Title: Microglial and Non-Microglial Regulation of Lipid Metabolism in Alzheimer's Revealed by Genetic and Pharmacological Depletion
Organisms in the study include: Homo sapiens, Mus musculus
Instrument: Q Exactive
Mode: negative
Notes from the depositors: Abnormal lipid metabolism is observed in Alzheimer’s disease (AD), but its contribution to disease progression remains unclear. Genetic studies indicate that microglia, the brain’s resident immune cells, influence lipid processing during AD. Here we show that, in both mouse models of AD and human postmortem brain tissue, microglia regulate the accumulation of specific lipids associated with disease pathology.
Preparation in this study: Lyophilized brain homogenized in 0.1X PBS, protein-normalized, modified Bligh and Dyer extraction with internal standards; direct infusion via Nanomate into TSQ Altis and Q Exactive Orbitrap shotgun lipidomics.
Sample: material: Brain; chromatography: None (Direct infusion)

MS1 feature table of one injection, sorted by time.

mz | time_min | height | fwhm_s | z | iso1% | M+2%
893.581 | 3.83 | 2.8e4 | 12 | - | - | -
776.547 | 3.84 | 8.9e4 | 2 | - | - | -
786.927 | 3.84 | 4.7e4 | 9 | - | - | -
781.473 | 3.84 | 3.8e4 | 26 | - | - | -
879.498 | 3.84 | 3.7e4 | 5 | - | - | -
845.606 | 3.84 | 3.3e4 | 6 | - | - | -
738.943 | 3.84 | 3.3e4 | 11 | - | - | -
830.624 | 3.84 | 3.1e4 | 6 | - | - | -
776.495 | 3.84 | 3.0e4 | 5 | - | - | -
552.955 | 3.84 | 3.0e4 | 10 | - | - | -
783.529 | 3.84 | 2.7e4 | 5 | - | - | -
836.923 | 3.84 | 2.6e4 | 12 | - | - | -
652.949 | 3.85 | 4.0e4 | 10 | - | - | -
786.944 | 3.85 | 3.8e4 | 10 | - | - | -
861.544 | 3.85 | 3.7e4 | 3 | - | - | -
715.564 | 3.85 | 2.9e4 | 5 | - | - | -
988.924 | 3.85 | 2.8e4 | 8 | - | - | -
969.942 | 3.86 | 3.3e4 | 13 | - | - | -
851.609 | 3.86 | 2.5e4 | 2 | - | - | -
848.516 | 3.86 | 3.9e4 | 4 | - | - | -
701.509 | 3.86 | 3.4e4 | 3 | - | - | -
760.414 | 3.86 | 3.1e4 | 3 | - | - | -
880.613 | 3.88 | 4.6e4 | 3 | - | - | -
730.562 | 3.88 | 2.5e4 | 4 | - | - | -
874.603 | 3.89 | 2.6e4 | 3 | - | - | -
776.545 | 3.90 | 6.1e4 | 3 | - | - | -
536.960 | 3.90 | 3.1e4 | 4 | - | - | -
921.612 | 3.90 | 2.9e4 | 4 | - | - | -
681.500 | 3.90 | 2.8e4 | 4 | - | - | -
851.493 | 3.91 | 2.9e4 | 5 | - | - | -
680.572 | 3.91 | 2.5e4 | 3 | - | - | -
833.505 | 3.93 | 3.2e4 | 5 | - | - | -
848.590 | 3.96 | 8.6e4 | 3 | - | - | -
817.574 | 3.97 | 1.4e5 | 2 | - | - | -
721.499 | 3.97 | 1.3e5 | 2 | - | - | -
850.567 | 3.97 | 1.2e5 | 2 | - | - | -
755.575 | 3.97 | 1.1e5 | 3 | - | - | -
870.553 | 3.97 | 1.1e5 | 3 | - | - | -
910.548 | 3.97 | 1.0e5 | 3 | - | - | -
800.477 | 3.97 | 9.9e4 | 3 | - | - | -
908.638 | 3.97 | 9.1e4 | 3 | - | - | -
591.400 | 3.97 | 5.7e4 | 3 | - | - | -
625.941 | 3.97 | 4.6e4 | 3 | - | - | -
659.517 | 3.97 | 4.0e4 | 3 | - | - | -
845.606 | 3.97 | 3.4e4 | 3 | - | - | -
970.936 | 3.97 | 3.4e4 | 4 | - | - | -
